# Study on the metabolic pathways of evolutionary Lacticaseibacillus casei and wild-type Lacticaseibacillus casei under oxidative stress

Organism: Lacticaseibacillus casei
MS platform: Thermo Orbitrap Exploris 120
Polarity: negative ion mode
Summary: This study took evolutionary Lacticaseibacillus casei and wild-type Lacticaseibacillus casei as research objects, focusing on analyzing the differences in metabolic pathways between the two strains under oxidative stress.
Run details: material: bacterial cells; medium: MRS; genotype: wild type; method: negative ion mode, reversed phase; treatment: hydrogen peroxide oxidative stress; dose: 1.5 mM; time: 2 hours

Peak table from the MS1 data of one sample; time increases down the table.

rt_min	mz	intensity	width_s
0.02	117.019	7.0e5	1
0.03	91.004	1.1e6	3
0.03	112.999	4.8e5	1
0.06	125.873	4.9e5	19
0.06	102.949	1.0e6	3
0.06	122.025	4.2e5	2
0.07	91.004	1.1e6	3
0.07	131.035	4.1e5	6
0.08	72.993	6.9e5	1
0.09	96.960	8.2e5	3
0.09	115.040	5.4e5	2
0.09	100.004	4.3e5	3
0.11	112.999	5.0e5	6
0.12	117.019	7.9e5	3
0.12	102.949	9.9e5	3
0.13	115.040	5.2e5	3
0.14	72.993	6.2e5	4
0.14	100.004	4.0e5	4
0.15	91.004	1.1e6	4
0.15	117.019	7.4e5	1
0.16	102.949	9.4e5	3
0.16	96.960	7.5e5	2
0.18	115.040	5.4e5	3
0.19	121.030	5.0e5	2
0.20	96.960	8.6e5	3
0.21	129.019	6.4e5	8
0.22	112.999	4.9e5	1
0.22	122.025	4.7e5	8
0.22	75.009	3.3e6	4
0.22	91.004	1.1e6	5
0.23	115.040	5.2e5	3
0.24	102.949	9.3e5	4
0.24	72.993	7.1e5	5
0.24	112.999	5.2e5	2
0.24	100.004	4.3e5	3
0.25	122.025	4.3e5	11
0.25	88.004	5.7e5	16
0.25	131.035	3.9e5	8
0.25	117.019	7.5e5	4
0.26	99.009	4.6e5	18
0.27	72.993	7.4e5	3
0.27	112.999	4.7e5	1
0.28	75.009	3.3e6	4
0.28	115.040	5.0e5	2
0.28	129.056	1.1e6	14
0.29	102.949	9.2e5	2
0.31	96.960	7.3e5	6
0.31	102.949	9.0e5	2
0.31	112.986	7.1e5	7
0.32	91.004	1.2e6	6
0.32	117.019	7.3e5	12
0.32	112.999	5.0e5	9
0.32	72.993	5.9e5	2
0.32	115.040	5.2e5	3
0.32	146.939	3.1e6	3
0.33	131.035	4.0e5	9
0.35	75.009	3.1e6	3
0.40	91.004	1.1e6	4
0.40	75.009	2.8e6	3
0.43	102.949	8.4e5	2
0.43	72.993	5.5e5	1
0.44	146.939	3.0e6	5
0.45	102.949	8.4e5	2
0.45	115.040	5.1e5	15
0.46	75.009	3.2e6	3
0.46	146.939	3.1e6	3
0.46	129.056	1.1e6	12
0.46	197.808	1.0e6	3
0.46	187.861	8.7e5	4
0.46	195.811	7.8e5	3
0.46	72.993	7.7e5	7
0.46	164.836	7.2e5	5
0.46	100.004	4.5e5	6
0.46	199.805	4.2e5	3
0.47	88.004	5.6e5	17
0.47	189.858	5.5e5	3
0.47	112.999	4.5e5	2
0.48	160.842	2.4e6	4
0.49	205.840	9.6e5	3
0.49	207.837	9.4e5	3
0.49	215.869	8.2e5	3
0.49	294.880	7.2e5	2
0.49	217.866	5.2e5	3
0.49	112.999	4.4e5	8
0.50	304.909	2.6e6	1
0.50	170.833	6.4e5	2
0.50	148.950	2.0e6	3
0.50	91.004	1.2e6	2
0.50	320.886	1.1e6	3
0.50	164.927	9.0e5	4
0.50	275.906	8.3e5	3
0.50	203.005	8.0e5	3
0.50	306.906	4.5e5	3
0.50	121.030	4.2e5	8
0.51	506.869	4.1e5	2
0.51	262.930	3.3e6	3
0.51	130.984	2.4e6	3
0.51	114.989	1.3e6	3
0.51	501.921	1.2e6	2
0.51	472.925	8.5e5	2
0.51	218.982	6.8e5	4
0.51	630.878	6.2e5	2
0.51	390.934	5.8e5	2
0.51	488.903	5.0e5	2
0.51	473.926	4.9e5	2
0.51	760.837	4.6e5	2
0.52	548.852	2.1e6	2
0.52	278.908	1.9e6	3
0.52	500.920	1.7e6	2
0.52	547.851	1.4e6	2
0.52	502.918	1.1e6	2
0.52	392.888	1.1e6	2
0.52	244.964	1.0e6	3
0.52	618.861	9.5e5	2
0.52	602.883	8.2e5	2
0.52	662.833	7.1e5	2
0.52	646.855	6.9e5	2
0.52	376.910	6.6e5	3
0.52	435.867	6.5e5	2
0.52	406.910	6.3e5	2
0.52	394.885	6.0e5	2
0.52	408.865	5.4e5	3
0.52	520.893	5.3e5	2
0.52	634.837	5.2e5	2
0.52	474.923	4.8e5	2
0.52	776.814	4.2e5	2
0.52	792.791	4.0e5	1
0.52	777.813	3.9e5	1
0.52	433.870	3.0e6	2
0.52	417.892	2.6e6	2
0.52	434.870	2.0e6	3
0.52	305.909	1.4e6	3
0.52	563.828	9.8e5	2
0.52	276.953	8.9e5	2
0.52	449.847	8.5e5	2
0.52	531.873	7.0e5	2
0.52	504.880	5.3e5	2
0.52	266.925	4.6e5	3
0.52	423.841	4.2e5	2
0.53	146.961	2.5e6	3
0.53	293.883	1.8e6	3
0.53	616.998	9.3e5	1
0.53	312.903	8.3e5	2
0.53	178.949	7.8e5	3
0.53	292.930	6.9e5	3
0.53	334.865	6.3e5	2
0.53	309.861	4.3e5	2
0.53	503.017	2.7e6	1
0.53	145.942	2.5e6	3
0.53	518.995	1.4e6	1
0.53	487.040	1.2e6	1
0.53	632.975	9.0e5	1
0.53	488.041	7.5e5	1
0.53	489.038	6.8e5	1
0.53	316.100	6.7e5	2
0.53	533.971	6.2e5	1
0.53	101.952	5.2e5	3
0.53	517.993	5.2e5	1
0.53	534.972	5.2e5	1
0.53	179.903	4.9e5	2
0.53	347.157	4.6e5	2
0.53	419.991	4.3e5	1
0.54	275.056	2.9e6	1
0.54	389.037	2.7e6	1
0.54	202.120	2.0e6	2
0.54	290.032	1.9e6	1
0.54	178.978	1.4e6	1
0.54	206.973	1.3e6	1
0.54	375.126	1.3e6	1
0.54	230.126	1.3e6	2
0.54	405.014	1.2e6	1
0.54	245.063	9.9e5	1
0.54	404.013	8.8e5	1
0.54	275.073	6.5e5	1
0.54	333.142	6.3e5	2
0.54	291.051	5.2e5	1
0.54	291.028	4.4e5	1
0.54	229.068	4.3e5	1
0.54	364.173	4.1e5	2
0.54	289.152	4.0e5	2
0.54	327.066	3.2e6	1
0.54	287.085	2.1e6	1
0.54	211.084	1.9e6	2
0.54	356.924	1.6e6	1
0.54	293.136	1.5e6	2
0.54	225.100	1.4e6	3
0.54	216.136	1.4e6	2
0.54	303.063	1.3e6	1
0.54	340.947	1.2e6	1
0.54	161.093	1.1e6	2
0.54	246.146	1.1e6	2
0.54	274.141	9.5e5	2
0.54	232.131	8.7e5	2
0.54	323.146	7.9e5	2
0.54	470.905	5.5e5	1
0.54	378.188	5.3e5	2
0.54	217.120	5.1e5	3
0.54	284.020	4.9e5	1
0.54	473.002	4.6e5	1
0.54	260.126	4.4e5	2
